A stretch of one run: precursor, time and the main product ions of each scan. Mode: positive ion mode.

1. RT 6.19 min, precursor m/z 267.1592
mass/charge,Intensity
267.1576,0.223
250.1517,0.079
249.1483,1.000
221.1536,0.140
218.1276,0.097
217.1222,0.821
207.1380,0.312
202.0989,0.178
199.1123,0.070
194.0098,0.076
192.1144,0.079
189.1273,0.715
175.1118,0.202
171.1168,0.429
161.1326,0.097
151.0755,0.098
81.0704,0.075
57.0706,0.125

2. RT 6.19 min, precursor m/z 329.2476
mass/charge,Intensity
329.2468,0.448
269.2262,1.000
241.1951,0.720
213.1637,0.410
199.1484,0.625
171.1167,0.523
161.1324,0.599
159.1169,0.562
147.1167,0.715
145.1010,0.427
135.1168,0.497
133.1012,0.979
121.1013,0.512
119.0856,0.708
109.1015,0.763
107.0858,0.500
95.0858,0.818
81.0704,0.722

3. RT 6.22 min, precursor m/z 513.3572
mass/charge,Intensity
513.3562,1.000
201.1640,0.537
189.1637,0.608
187.1485,0.486
175.1478,0.337
173.1320,0.351
161.1322,0.331
159.1166,0.462
147.1165,0.488
145.1009,0.414
133.1013,0.600
121.1013,0.521
119.0856,0.775
109.1012,0.616
107.0856,0.646
105.0705,0.400
95.0859,0.728
81.0702,0.440

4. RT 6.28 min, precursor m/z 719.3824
mass/charge,Intensity
719.3814,1.000
516.3214,0.083
515.3187,0.899
389.1044,0.064

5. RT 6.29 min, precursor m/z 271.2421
mass/charge,Intensity
271.2418,1.000
229.1948,0.186
215.1792,0.316
201.1638,0.234
187.1480,0.183
175.1481,0.330
163.1481,0.165
161.1324,0.301
149.1325,0.183
147.1167,0.175
135.1169,0.284
133.1012,0.157
123.1170,0.196
121.1013,0.293
109.1015,0.371
107.0858,0.215
95.0859,0.342
81.0704,0.233

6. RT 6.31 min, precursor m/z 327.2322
mass/charge,Intensity
211.1480,0.055
185.1328,0.054
173.1328,0.073
171.1167,0.076
160.1203,0.056
159.1169,1.000
157.1014,0.046
145.1012,0.318
123.1170,0.062
121.1018,0.049
119.0856,0.051
109.1014,0.160
107.0859,0.051
95.0859,0.147
81.0703,0.062
69.0704,0.064
67.0549,0.059
57.0706,0.065

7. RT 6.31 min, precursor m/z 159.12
mass/charge,Intensity
159.1168,0.604
144.0937,0.045
135.9702,0.173
135.9457,0.050
131.0856,0.050
128.9509,0.088
125.0027,0.060
117.9597,1.000
106.9924,0.065
102.0917,0.066
94.9439,0.096
76.9335,0.339
55.9351,0.074

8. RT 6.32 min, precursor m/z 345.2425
mass/charge,Intensity
267.2106,0.688
225.1636,0.353
211.1485,0.283
189.1275,0.315
183.1166,0.306
171.1165,0.336
147.1169,0.333
145.1012,0.385
135.1169,1.000
123.1170,0.281
121.1014,0.497
119.0858,0.430
109.1015,0.460
107.0859,0.548
105.0703,0.313
95.0860,0.439
93.0704,0.590
81.0704,0.358

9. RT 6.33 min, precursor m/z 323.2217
mass/charge,Intensity
179.1066,1.000
161.0960,0.630
135.1168,0.348
133.1012,0.624
121.1011,0.155
121.0649,0.140
119.0859,0.070
109.1012,0.098
107.0858,0.612
105.0702,0.073
97.1014,0.079
95.0859,0.146
93.0702,0.337
83.0859,0.081
81.0704,0.118
79.0548,0.092
69.0705,0.107
67.0549,0.100

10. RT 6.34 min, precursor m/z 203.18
mass/charge,Intensity
203.1795,1.000
175.1483,0.109
161.1325,0.423
147.1169,0.706
133.1013,0.679
123.1169,0.084
121.1014,0.238
119.0858,0.456
109.1015,0.407
107.0858,0.294
105.0702,0.361
95.0860,0.556
93.0704,0.125
84.9602,0.176
83.0860,0.088
81.0705,0.242
69.0706,0.144
64.0861,0.096

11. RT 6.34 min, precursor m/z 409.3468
mass/charge,Intensity
189.1637,0.342
187.1484,0.500
177.1639,0.290
175.1482,0.354
163.1484,0.317
161.1326,0.348
149.1326,0.424
147.1170,0.386
145.1013,0.304
135.1170,0.415
133.1014,0.344
123.1171,0.449
121.1014,0.572
119.0857,0.462
109.1015,0.622
107.0859,0.642
95.0860,1.000
81.0704,0.504

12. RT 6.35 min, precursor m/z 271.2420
mass/charge,Intensity
271.2419,1.000
215.1794,0.400
201.1638,0.319
189.1638,0.282
187.1483,0.256
175.1483,0.300
161.1325,0.363
159.1170,0.224
149.1325,0.276
147.1168,0.216
135.1169,0.322
123.1170,0.361
121.1014,0.374
119.0858,0.242
109.1014,0.423
107.0859,0.342
95.0860,0.479
81.0705,0.376

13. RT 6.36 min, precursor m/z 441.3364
mass/charge,Intensity
191.1792,0.239
187.1480,0.406
173.1325,0.167
161.1327,0.211
159.1168,0.171
149.1326,0.193
147.1169,0.217
137.1325,0.902
135.1168,0.281
133.1013,0.238
123.1170,0.411
121.1014,0.267
119.0857,0.234
109.1015,0.486
107.0859,0.241
95.0859,1.000
81.0704,0.650
69.0705,0.186

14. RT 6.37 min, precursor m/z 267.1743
mass/charge,Intensity
267.1745,1.000
252.1505,0.082
238.1348,0.067
225.1275,0.301
224.1193,0.084
211.1119,0.313
197.0961,0.620
185.0962,0.120
183.1172,0.064
173.0960,0.361
161.0961,0.069
147.0805,0.118
109.1017,0.082
95.0860,0.159
83.0860,0.100
81.0704,0.073
69.0706,0.104
55.0549,0.065

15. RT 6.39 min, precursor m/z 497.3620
mass/charge,Intensity
497.3638,1.000
203.1797,0.403
201.1641,0.303
189.1636,0.310
187.1483,0.315
175.1480,0.217
163.1478,0.200
161.1326,0.223
149.1324,0.215
135.1167,0.412
133.1012,0.220
121.1014,0.432
119.0856,0.324
109.1013,0.454
107.0860,0.449
95.0860,0.476
93.0702,0.208
81.0704,0.289

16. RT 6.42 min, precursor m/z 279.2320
mass/charge,Intensity
149.1324,0.094
149.0232,0.417
137.1326,0.130
135.1170,0.248
123.1169,0.140
121.1012,0.267
109.1015,0.430
107.0858,0.189
97.1015,0.095
95.0859,0.923
93.0703,0.237
83.0860,0.180
81.0704,1.000
79.0548,0.151
69.0705,0.239
67.0548,0.864
57.0706,0.172
55.0549,0.121

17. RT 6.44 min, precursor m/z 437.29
mass/charge,Intensity
203.1794,0.632
201.1637,0.702
189.1636,0.955
187.1482,0.497
175.1482,0.654
161.1324,0.478
159.1168,0.525
149.0962,0.718
147.1169,0.689
145.1010,0.476
135.1169,0.657
133.1013,0.729
121.1013,0.811
119.0857,0.794
109.1014,0.766
107.0859,0.711
95.0859,1.000
81.0704,0.516

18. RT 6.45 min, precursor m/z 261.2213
mass/charge,Intensity
261.2213,0.610
243.2109,0.558
215.1788,0.467
163.1482,0.387
161.1320,0.457
149.1323,0.530
147.1167,0.442
135.1170,0.808
133.1012,0.402
121.1013,0.858
109.1014,0.473
107.0858,0.905
95.0859,0.660
93.0704,1.000
81.0704,0.837
79.0548,0.448
67.0548,0.465
64.0488,0.530

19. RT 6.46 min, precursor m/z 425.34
mass/charge,Intensity
191.1794,0.359
189.1636,0.453
175.1481,0.269
161.1324,1.000
159.1167,0.283
149.1325,0.335
147.1168,0.571
135.1169,0.367
133.1013,0.545
123.1170,0.285
121.1013,0.468
119.0856,0.314
109.1014,0.579
107.0858,0.425
105.0702,0.292
95.0859,0.793
93.0702,0.290
81.0704,0.446

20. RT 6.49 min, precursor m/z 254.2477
mass/charge,Intensity
219.2109,0.214
149.1322,0.213
135.1169,0.377
121.1013,0.275
114.0914,0.261
111.1171,0.253
111.0807,0.218
109.1014,0.234
100.0761,0.305
97.1015,0.680
97.0652,0.220
95.0859,0.379
83.0860,1.000
81.0704,0.415
71.0861,0.342
69.0705,0.851
57.0706,0.546
55.0549,0.273

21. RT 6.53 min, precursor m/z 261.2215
mass/charge,Intensity
261.2214,0.595
243.2108,0.548
163.1482,0.471
161.1326,0.261
149.1326,0.633
145.1013,0.282
135.1170,0.780
133.1014,0.266
131.0858,0.253
121.1014,0.875
119.0858,0.251
109.1015,0.354
107.0859,0.850
95.0860,0.620
93.0704,1.000
81.0705,0.705
79.0548,0.553
67.0549,0.489

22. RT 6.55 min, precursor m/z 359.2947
mass/charge,Intensity
229.1951,0.209
189.1638,0.279
173.1321,0.209
161.1324,0.183
159.1168,0.179
147.1169,0.218
135.1169,0.253
133.1013,0.355
127.1119,0.383
123.1169,0.182
121.1014,0.404
119.0858,0.192
109.1015,1.000
107.0859,0.360
95.0860,0.738
85.0653,0.226
81.0704,0.336
60.0451,0.273

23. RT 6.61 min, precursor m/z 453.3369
mass/charge,Intensity
453.3377,1.000
435.3257,0.262
407.3308,0.515
217.1585,0.299
201.1635,0.141
189.1638,0.327
187.1478,0.152
175.1480,0.193
149.1325,0.181
135.1170,0.160
133.1011,0.161
123.1170,0.176
121.1014,0.247
119.0858,0.189
109.1013,0.216
107.0858,0.223
95.0859,0.396
81.0704,0.178

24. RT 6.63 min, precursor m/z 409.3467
mass/charge,Intensity
205.1587,0.472
203.1795,0.702
189.1637,1.000
187.1484,0.372
177.1638,0.659
175.1480,0.432
163.1481,0.369
161.1326,0.296
149.1326,0.564
147.1168,0.475
135.1169,0.516
133.1013,0.523
121.1014,0.735
119.0857,0.387
109.1015,0.645
107.0858,0.652
95.0860,1.000
81.0704,0.479

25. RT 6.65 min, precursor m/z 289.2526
mass/charge,Intensity
289.2510,0.034
164.1515,0.061
163.1481,1.000
161.1324,0.033
149.1325,0.289
147.1164,0.033
135.1169,0.068
123.1170,0.151
121.1014,0.085
109.1015,0.086
107.0859,0.115
95.0860,0.083
93.0701,0.045
81.0703,0.100
69.0705,0.034
67.0549,0.037

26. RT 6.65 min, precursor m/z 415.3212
mass/charge,Intensity
205.1583,0.406
191.1427,0.986
177.1273,0.628
173.1324,0.701
161.1326,0.376
159.1168,0.509
149.1324,0.673
147.1167,0.501
145.1011,0.345
135.1168,0.770
135.0806,0.349
133.1012,0.505
121.1012,0.632
119.0857,0.388
109.1014,0.664
107.0858,0.521
95.0859,1.000
81.0704,0.470

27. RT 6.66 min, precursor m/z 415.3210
mass/charge,Intensity
205.1586,0.352
191.1429,0.865
177.1274,0.603
173.1324,0.649
161.1325,0.381
159.1168,0.537
149.1325,0.555
147.1169,0.552
135.1169,0.787
135.0805,0.351
133.1013,0.516
121.1013,0.701
119.0857,0.415
109.1014,0.616
107.0858,0.554
95.0859,1.000
93.0703,0.360
81.0704,0.516

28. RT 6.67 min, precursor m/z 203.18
mass/charge,Intensity
203.1793,0.994
175.1478,0.143
161.1322,0.294
148.1199,0.076
147.1167,1.000
133.1012,0.467
123.1167,0.076
121.1013,0.347
119.0857,0.395
109.1014,0.387
107.0858,0.257
105.0701,0.439
95.0859,0.619
93.0702,0.159
84.9602,0.209
81.0703,0.351
69.0705,0.114
67.0547,0.073

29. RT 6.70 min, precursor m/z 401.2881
mass/charge,Intensity
312.2978,0.224
311.2936,0.614
283.2622,0.661
127.0389,0.178
123.1169,0.178
109.1012,0.379
99.0442,0.311
97.1017,0.201
97.0287,0.730
95.0859,0.716
85.1015,0.495
83.0859,0.391
81.0703,0.516
71.0861,0.861
69.0704,0.212
67.0549,0.203
64.0408,0.467
57.0705,1.000

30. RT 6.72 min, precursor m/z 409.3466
mass/charge,Intensity
409.3462,0.525
255.2106,0.552
241.1950,0.421
203.1791,0.430
189.1638,0.498
187.1479,0.535
177.1635,0.378
163.1479,1.000
149.1323,0.858
147.1168,0.611
135.1168,0.511
133.1012,0.371
121.1012,0.617
119.0856,0.474
109.1014,0.618
107.0855,0.575
95.0858,0.876
81.0703,0.534

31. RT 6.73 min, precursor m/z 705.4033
mass/charge,Intensity
705.4026,1.000
544.3543,0.092
543.3503,0.931
347.0937,0.041

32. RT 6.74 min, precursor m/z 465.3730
mass/charge,Intensity
217.1952,0.406
215.1794,0.494
203.1796,0.529
201.1640,0.482
189.1638,0.532
161.1326,0.597
159.1168,0.496
147.1169,0.646
145.1011,0.458
135.1169,0.543
133.1013,0.709
121.1014,0.747
119.0858,0.476
109.1015,0.782
107.0859,0.614
105.0702,0.394
95.0860,1.000
81.0704,0.460

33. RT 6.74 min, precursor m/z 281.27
mass/charge,Intensity
263.2366,0.215
245.2262,0.293
147.1168,0.224
133.1013,0.262
123.1170,0.313
121.1014,0.280
114.0916,0.207
109.1015,0.655
107.0859,0.232
97.1016,0.484
95.0859,1.000
93.0702,0.217
83.0860,0.723
81.0704,0.991
69.0705,0.762
67.0549,0.503
57.0706,0.337
55.0550,0.362

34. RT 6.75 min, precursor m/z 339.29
mass/charge,Intensity
321.2789,0.556
163.1478,0.331
151.1115,0.274
149.1324,0.464
137.1326,0.352
135.1168,0.480
123.1171,0.605
121.1013,0.441
109.1015,0.801
107.0858,0.520
97.1016,0.357
95.0859,0.945
93.0704,0.354
83.0861,0.553
81.0704,1.000
71.0498,0.426
69.0705,0.601
67.0548,0.234

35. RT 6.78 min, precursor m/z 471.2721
mass/charge,Intensity
412.2527,0.206
411.2503,1.000
161.1322,0.068
159.1168,0.073
147.1168,0.066
135.1167,0.085
133.1012,0.105
123.1167,0.081
121.1010,0.095
119.0856,0.090
109.1016,0.132
107.0857,0.092
95.0860,0.155
89.0600,0.088
83.0108,0.103
81.0703,0.176
69.0704,0.064
64.0339,0.234

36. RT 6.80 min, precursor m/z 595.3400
mass/charge,Intensity
571.3272,0.060
532.3022,0.066
531.2980,0.458
530.2855,0.167
529.2823,1.000
513.2882,0.057
513.2521,0.060
512.2750,0.132
511.2716,0.779
497.2565,0.043
496.2473,0.240
495.2400,0.365
494.2327,0.064
481.2180,0.034
480.2167,0.232
168.0313,0.042

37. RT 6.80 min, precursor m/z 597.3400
mass/charge,Intensity
534.2980,0.069
533.2948,0.448
532.2950,0.305
531.2794,1.000
530.2858,0.448
529.2768,0.051
515.2840,0.050
514.2682,0.126
513.2676,0.665
512.2755,0.320
511.2665,0.051
498.2442,0.203
497.2392,0.373
496.2418,0.244
495.2383,0.064
482.2131,0.246
481.2200,0.121
89.0602,0.063

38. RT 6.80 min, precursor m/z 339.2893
mass/charge,Intensity
321.2786,0.368
203.1792,0.230
149.1324,0.149
147.1167,0.129
137.1325,0.134
135.1166,0.121
123.1170,0.245
121.1014,0.143
111.0808,0.121
109.1014,0.216
107.0859,0.173
95.0859,0.377
93.0703,0.108
85.0652,1.000
83.0860,0.144
81.0703,0.273
69.0705,0.168
57.0706,0.872

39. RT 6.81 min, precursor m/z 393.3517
mass/charge,Intensity
393.3513,1.000
269.2260,0.676
241.1946,0.328
213.1635,0.354
199.1479,0.323
187.1479,0.262
185.1323,0.244
173.1324,0.235
171.1167,0.244
159.1168,0.222
137.1324,0.379
123.1169,0.532
121.1013,0.287
109.1014,0.606
107.0858,0.289
95.0859,0.779
81.0703,0.574
69.0704,0.399

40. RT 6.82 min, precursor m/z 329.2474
mass/charge,Intensity
269.2260,0.570
199.1480,0.621
187.1480,0.321
175.1479,0.360
173.1322,0.392
161.1323,1.000
159.1167,0.474
147.1167,0.803
135.1169,0.395
133.1011,0.382
123.1169,0.594
121.1013,0.623
119.0857,0.568
109.1014,0.561
107.0858,0.580
95.0859,0.691
93.0702,0.397
81.0704,0.684

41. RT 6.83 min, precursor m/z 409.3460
mass/charge,Intensity
205.1584,0.696
203.1791,1.000
189.1635,0.333
187.1478,0.308
177.1635,0.969
175.1479,0.444
163.1479,0.394
161.1322,0.229
149.1323,0.666
147.1166,0.296
135.1167,0.303
133.1011,0.325
121.1012,0.616
119.0856,0.244
109.1013,0.432
107.0857,0.584
95.0858,0.747
81.0703,0.306

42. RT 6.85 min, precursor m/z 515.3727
mass/charge,Intensity
515.3716,1.000
409.3465,0.178
205.1585,0.494
203.1792,0.796
201.1640,0.183
189.1639,0.277
177.1636,0.547
175.1481,0.241
149.1323,0.204
147.1169,0.201
135.1167,0.207
133.1010,0.218
121.1015,0.312
119.0857,0.192
109.1016,0.265
107.0860,0.265
95.0859,0.466
81.0703,0.256

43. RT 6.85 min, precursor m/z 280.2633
mass/charge,Intensity
263.2366,0.271
245.2258,0.313
147.1167,0.232
135.1166,0.220
133.1010,0.304
123.1169,0.383
121.1012,0.329
109.1013,0.675
107.0858,0.260
97.1015,0.453
95.0858,0.979
93.0701,0.206
83.0859,0.579
81.0703,1.000
69.0704,0.752
67.0548,0.543
57.0705,0.294
55.0549,0.315

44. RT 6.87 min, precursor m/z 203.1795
mass/charge,Intensity
203.1793,1.000
175.1479,0.098
161.1324,0.253
147.1167,0.741
133.1012,0.545
121.1011,0.218
119.0856,0.440
109.1013,0.382
107.0858,0.307
105.0701,0.313
95.0859,0.492
93.0700,0.140
91.0545,0.110
84.9601,0.343
81.0703,0.226
69.0703,0.110
67.0548,0.094
65.0251,0.103

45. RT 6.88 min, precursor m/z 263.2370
mass/charge,Intensity
263.2368,0.202
245.2263,0.178
147.1168,0.150
135.1168,0.156
133.1013,0.203
123.1170,0.261
121.1013,0.207
119.0858,0.134
109.1014,0.538
107.0858,0.196
95.0859,1.000
93.0703,0.246
83.0860,0.190
81.0704,0.994
79.0547,0.134
69.0705,0.199
67.0549,0.714
57.0706,0.151

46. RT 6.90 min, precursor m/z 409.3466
mass/charge,Intensity
205.1587,0.911
203.1794,0.294
189.1637,0.262
187.1479,0.331
177.1638,0.911
175.1482,0.403
163.1482,0.199
161.1325,0.189
149.1325,0.336
135.1169,0.310
133.1012,0.275
123.1169,0.197
121.1014,0.512
119.0858,0.234
109.1015,0.500
107.0859,1.000
95.0860,0.851
81.0704,0.209

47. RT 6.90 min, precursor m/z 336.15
mass/charge,Intensity
225.0418,0.411
223.0263,0.174
203.0214,0.240
191.0004,0.323
189.0056,1.000
185.0109,0.461
176.9852,0.237
174.9901,0.854
170.9949,0.472
169.0160,0.334
167.0002,0.169
165.0204,0.172
159.0110,0.188
157.0157,0.602
155.0001,0.245
143.0000,0.218
140.9846,0.263
131.0001,0.209

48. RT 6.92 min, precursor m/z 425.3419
mass/charge,Intensity
201.1639,0.288
189.1637,0.315
187.1482,0.245
161.1326,0.274
149.1325,0.319
147.1169,0.319
137.1326,0.531
135.1169,0.657
133.1013,0.307
123.1171,0.479
121.1014,0.618
119.0857,0.274
109.1016,0.758
107.0859,0.440
95.0860,1.000
93.0703,0.251
81.0704,0.658
69.0705,0.243

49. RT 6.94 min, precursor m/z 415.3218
mass/charge,Intensity
201.1638,0.305
195.1380,0.454
177.1275,0.589
161.1324,0.252
159.1166,0.260
149.1323,0.245
147.1168,0.383
135.1169,1.000
133.1013,0.419
121.1014,0.499
119.0858,0.249
116.0532,0.280
109.1015,0.497
107.0858,0.426
95.0860,0.690
93.0702,0.242
89.0602,0.268
81.0705,0.341

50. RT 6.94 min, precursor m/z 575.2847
mass/charge,Intensity
575.2820,1.000
495.3254,0.086
456.3367,0.037
455.3342,0.347
239.0864,0.024
142.9390,0.031
64.0453,0.039
64.0415,0.041

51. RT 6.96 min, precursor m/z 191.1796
mass/charge,Intensity
191.1794,1.000
163.0279,0.036
149.1325,0.188
136.1202,0.037
135.1169,0.616
123.1170,0.059
121.1014,0.717
109.1015,0.326
107.0858,0.404
105.0703,0.034
97.1015,0.090
95.0860,0.676
93.0703,0.194
83.0860,0.138
81.0704,0.121
79.0548,0.038
69.0705,0.227
55.0550,0.069

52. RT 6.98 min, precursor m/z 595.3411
mass/charge,Intensity
531.2993,0.198
511.2725,0.115
491.2584,0.110
468.2883,0.136
467.2837,1.000
466.2687,0.074
465.2670,0.602
463.2515,0.133
451.2513,0.267
450.2428,0.206
449.2361,0.409
432.1947,0.071
294.0764,0.500
281.1045,0.141
280.0961,0.190
262.0871,0.240
261.0785,0.146
245.0477,0.074

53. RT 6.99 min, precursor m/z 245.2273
mass/charge,Intensity
245.2272,1.000
175.1489,0.497
163.1488,0.462
161.1331,0.868
149.1331,0.329
147.1174,0.600
135.1174,0.291
133.1018,0.759
121.1019,0.650
119.0862,0.448
109.1019,0.294
107.0863,0.400
95.0863,0.612
93.0707,0.417
91.0550,0.305
81.0707,0.549
79.0551,0.270
67.0552,0.357

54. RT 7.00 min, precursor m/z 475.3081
mass/charge,Intensity
178.0583,0.061
177.0554,1.000
145.0290,0.386
109.1020,0.037
95.0863,0.033
81.0707,0.045
63.9701,0.038
63.9662,0.102

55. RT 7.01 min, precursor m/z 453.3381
mass/charge,Intensity
453.3423,0.312
435.3278,0.445
233.1546,0.629
229.1597,0.842
215.1443,0.382
205.1595,1.000
201.1644,0.414
187.1488,0.301
175.1489,0.300
163.1125,0.424
149.1331,0.352
145.1018,0.304
121.1017,0.454
119.0861,0.354
109.1019,0.438
107.0862,0.449
95.0863,0.400
63.9734,0.369

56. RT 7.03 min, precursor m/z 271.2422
mass/charge,Intensity
271.2421,1.000
215.1797,0.556
201.1640,0.338
189.1641,0.305
175.1484,0.392
163.1484,0.306
161.1327,0.437
149.1327,0.461
147.1171,0.349
135.1171,0.429
123.1172,0.480
121.1015,0.541
119.0859,0.312
109.1016,0.573
107.0860,0.480
95.0861,0.589
93.0704,0.295
81.0705,0.597

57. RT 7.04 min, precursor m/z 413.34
mass/charge,Intensity
217.1951,0.080
189.1640,0.080
163.1483,0.135
161.1327,0.092
149.1328,0.151
147.1168,0.090
137.1326,1.000
135.1169,0.162
123.1170,0.255
121.1014,0.194
109.1015,0.308
107.0859,0.184
95.0860,0.970
93.0703,0.113
83.0860,0.079
81.0705,0.667
69.0705,0.132
57.0706,0.080

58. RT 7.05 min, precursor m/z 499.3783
mass/charge,Intensity
499.3763,1.000
481.3669,0.022
202.1676,0.023
201.1638,0.025
138.1359,0.024
137.1327,0.059
135.1169,0.039
123.1169,0.053
121.1013,0.043
119.0859,0.025
109.1015,0.066
107.0857,0.040
96.0893,0.026
95.0860,0.145
93.0705,0.024
83.0860,0.022
81.0705,0.081
69.0705,0.026

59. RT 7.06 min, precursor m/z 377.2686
mass/charge,Intensity
261.2212,0.320
149.1325,0.437
145.1012,0.239
135.1169,0.611
133.1013,0.353
131.0857,0.293
121.1014,0.710
119.0857,0.278
109.1015,0.385
107.0859,0.725
105.0702,0.270
95.0860,0.870
93.0703,0.972
91.0547,0.257
81.0704,1.000
79.0548,0.683
69.0705,0.266
67.0549,0.740

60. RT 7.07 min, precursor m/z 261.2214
mass/charge,Intensity
261.2213,0.411
243.2105,0.208
149.1325,0.313
147.1169,0.212
145.1012,0.239
135.1169,0.627
133.1013,0.214
121.1014,0.784
119.0858,0.253
109.1016,0.254
107.0859,0.723
95.0859,0.610
93.0703,1.000
91.0547,0.212
81.0704,0.709
79.0548,0.532
69.0706,0.215
67.0549,0.475

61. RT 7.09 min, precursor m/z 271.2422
mass/charge,Intensity
271.2418,0.839
215.1795,0.298
201.1642,0.262
175.1484,0.261
163.1482,0.253
161.1325,0.320
149.1326,0.284
147.1167,0.213
135.1170,0.343
123.1171,0.254
121.1014,0.369
119.0858,0.215
109.1015,1.000
107.0859,0.306
102.0917,0.283
95.0860,0.500
81.0704,0.383
67.0549,0.448

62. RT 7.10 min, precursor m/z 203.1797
mass/charge,Intensity
203.1793,1.000
175.1482,0.099
161.1322,0.256
147.1167,0.826
133.1012,0.366
123.1168,0.111
121.1012,0.213
119.0857,0.319
109.1014,0.443
107.0858,0.350
105.0701,0.325
95.0859,0.550
93.0703,0.187
91.0545,0.062
84.9603,0.086
81.0704,0.349
69.0703,0.118
67.0549,0.070

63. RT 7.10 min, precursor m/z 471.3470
mass/charge,Intensity
454.3389,0.061
453.3358,0.301
297.2206,0.051
283.2052,0.106
257.1898,0.063
247.1689,0.157
233.1533,0.179
231.1740,0.075
230.1622,0.096
229.1585,1.000
217.1583,0.058
215.1429,0.107
175.1117,0.075
153.0910,0.065
123.1169,0.061
109.1014,0.091
95.0858,0.088
81.0703,0.091

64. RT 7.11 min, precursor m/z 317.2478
mass/charge,Intensity
243.2104,0.670
187.1482,0.161
163.1481,0.181
159.1169,0.155
149.1321,0.365
147.1169,0.329
135.1169,0.977
133.1013,0.363
123.1166,0.219
121.1014,0.625
119.0855,0.181
109.1015,0.677
107.0859,0.534
95.0860,1.000
93.0704,0.322
81.0704,0.395
69.0704,0.090
60.0450,0.090

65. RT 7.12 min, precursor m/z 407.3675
mass/charge,Intensity
203.1795,0.434
201.1638,0.268
189.1637,0.300
163.1481,0.306
161.1326,0.328
149.1325,0.375
147.1168,0.372
137.1326,0.480
135.1170,0.498
133.1012,0.438
123.1170,0.453
121.1014,0.509
119.0858,0.296
109.1015,0.707
107.0859,0.424
95.0859,1.000
81.0704,0.491
69.0705,0.278

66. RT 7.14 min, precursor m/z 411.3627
mass/charge,Intensity
327.0779,0.559
229.1954,0.524
215.1802,0.351
189.1637,0.515
175.1486,0.324
163.1482,0.407
149.1327,0.397
147.1168,0.377
135.1171,0.665
133.1013,0.434
123.1171,0.394
121.1016,0.667
119.0858,0.338
109.1016,0.754
107.0860,0.648
95.0860,1.000
81.0705,0.646
69.0705,0.337

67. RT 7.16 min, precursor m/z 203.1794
mass/charge,Intensity
203.1792,1.000
175.1479,0.089
161.1324,0.194
147.1167,0.505
135.1169,0.037
133.1012,0.221
123.1168,0.064
121.1011,0.127
119.0856,0.208
109.1014,0.297
107.0858,0.293
105.0701,0.215
95.0858,0.430
93.0701,0.103
84.9603,0.054
81.0703,0.328
69.0705,0.056
67.0549,0.045

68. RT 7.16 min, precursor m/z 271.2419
mass/charge,Intensity
271.2416,1.000
215.1791,0.334
201.1636,0.392
187.1480,0.230
175.1480,0.343
163.1479,0.265
161.1323,0.407
159.1168,0.326
149.1324,0.257
147.1167,0.256
145.1011,0.261
123.1169,0.248
121.1012,0.330
119.0856,0.255
109.1014,0.464
107.0858,0.267
95.0859,0.480
81.0703,0.271

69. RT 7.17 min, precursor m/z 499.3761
mass/charge,Intensity
499.3770,1.000
203.1795,0.024
189.1642,0.041
173.1330,0.024
159.1173,0.030
149.1328,0.025
147.1170,0.044
137.1324,0.044
135.1171,0.037
133.1012,0.041
121.1011,0.051
119.0860,0.029
109.1014,0.077
107.0860,0.059
95.0860,0.106
93.0705,0.045
81.0705,0.078
69.0705,0.037

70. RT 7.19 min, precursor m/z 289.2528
mass/charge,Intensity
190.1717,0.561
189.1639,0.582
175.1482,0.281
159.1168,0.256
151.1118,0.242
149.1325,0.233
147.1169,0.383
135.1171,0.300
133.1013,0.252
125.0963,0.231
123.1172,0.275
121.1015,0.282
119.0860,0.285
109.1015,0.387
107.0859,0.464
95.0860,0.624
93.0704,0.280
81.0705,1.000

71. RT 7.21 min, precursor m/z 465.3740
mass/charge,Intensity
215.1792,0.543
201.1634,0.543
189.1637,0.476
173.1324,0.412
161.1328,0.364
159.1167,0.460
147.1170,0.472
145.1012,0.458
135.1170,0.510
133.1015,0.699
121.1014,0.628
119.0858,0.551
109.1016,0.729
107.0859,0.746
95.0859,1.000
93.0704,0.396
89.0602,0.473
81.0704,0.619

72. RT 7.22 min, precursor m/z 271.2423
mass/charge,Intensity
271.2421,1.000
215.1794,0.347
201.1639,0.432
187.1483,0.264
177.1638,0.240
175.1485,0.288
173.1327,0.251
161.1324,0.350
159.1170,0.450
149.1327,0.230
145.1014,0.319
135.1170,0.240
121.1014,0.240
119.0859,0.290
109.1015,0.366
107.0860,0.253
95.0860,0.423
81.0705,0.293

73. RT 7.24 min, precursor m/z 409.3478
mass/charge,Intensity
201.1640,0.284
189.1641,0.257
187.1484,0.350
173.1327,0.245
161.1328,0.246
159.1171,0.252
147.1171,0.386
145.1014,0.266
135.1172,0.391
133.1015,0.321
123.1172,0.237
121.1016,0.475
119.0859,0.268
109.1016,0.572
107.0860,0.444
99.0810,0.835
95.0861,1.000
81.0705,0.368

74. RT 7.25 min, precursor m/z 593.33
mass/charge,Intensity
569.3125,0.083
530.2857,0.066
529.2834,0.498
528.2712,0.182
527.2677,1.000
511.2370,0.095
510.2593,0.130
509.2564,0.739
494.2325,0.162
493.2249,0.291
492.2186,0.075
479.2060,0.041
478.2019,0.281
448.2282,0.034
116.9722,0.030
64.0523,0.077

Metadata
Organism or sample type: Euphorbiaceae
MS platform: Q-Exactive Plus
Preparation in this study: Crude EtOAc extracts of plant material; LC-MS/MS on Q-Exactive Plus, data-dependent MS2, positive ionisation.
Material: plant crude extract
Extract: ethyl acetate
Method: Q-Exactive Plus, ddMS2, positive mode
Setting: New Caledonia
Study: New Caledonian Euphorbiaceae part2
